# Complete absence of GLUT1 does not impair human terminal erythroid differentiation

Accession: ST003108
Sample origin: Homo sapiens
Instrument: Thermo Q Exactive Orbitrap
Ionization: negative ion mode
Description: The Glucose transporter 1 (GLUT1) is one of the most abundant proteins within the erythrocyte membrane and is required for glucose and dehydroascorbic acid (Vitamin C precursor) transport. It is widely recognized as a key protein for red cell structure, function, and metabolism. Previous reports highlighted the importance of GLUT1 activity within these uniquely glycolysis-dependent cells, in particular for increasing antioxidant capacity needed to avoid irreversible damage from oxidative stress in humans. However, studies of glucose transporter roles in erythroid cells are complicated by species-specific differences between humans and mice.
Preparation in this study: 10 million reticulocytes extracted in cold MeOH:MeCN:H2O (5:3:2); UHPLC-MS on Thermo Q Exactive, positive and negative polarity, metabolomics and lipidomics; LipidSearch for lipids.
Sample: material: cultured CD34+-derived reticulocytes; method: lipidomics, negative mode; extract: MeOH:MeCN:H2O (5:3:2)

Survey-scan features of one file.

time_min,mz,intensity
3.33,257.1395,5.4e4
3.33,1026.1634,5.2e4
3.33,315.1451,5.0e4
3.33,357.1918,4.6e4
3.33,299.1499,4.6e4
3.33,165.0182,4.6e4
3.33,425.1848,4.2e4
3.33,241.1442,3.9e4
3.33,341.2330,3.7e4
3.33,270.2518,3.5e4
3.35,743.1397,7.2e4
3.35,228.1601,7.0e4
3.35,311.2228,5.6e4
3.35,171.0653,4.9e4
3.35,243.1599,4.6e4
3.35,229.1441,4.4e4
3.35,373.1867,4.2e4
3.35,641.5729,3.8e4
3.35,207.1131,3.4e4
3.37,1019.5505,1.6e5
3.37,774.5658,1.2e5
3.37,409.4049,1.1e5
3.37,621.5824,8.7e4
3.37,154.0862,8.0e4
3.37,166.0393,5.8e4
3.37,461.3486,4.5e4
3.37,155.0702,3.7e4
3.38,880.6056,1.1e5
3.38,393.3736,6.8e4
3.38,965.1962,6.8e4
3.38,928.5731,5.3e4
3.38,625.3993,4.4e4
3.40,788.5798,1.6e5
3.40,423.4206,1.0e5
3.40,859.5798,6.9e4
3.40,184.0972,6.3e4
3.40,481.4262,6.2e4
3.40,967.1959,5.4e4
3.40,168.1020,4.5e4
3.40,181.0974,4.3e4
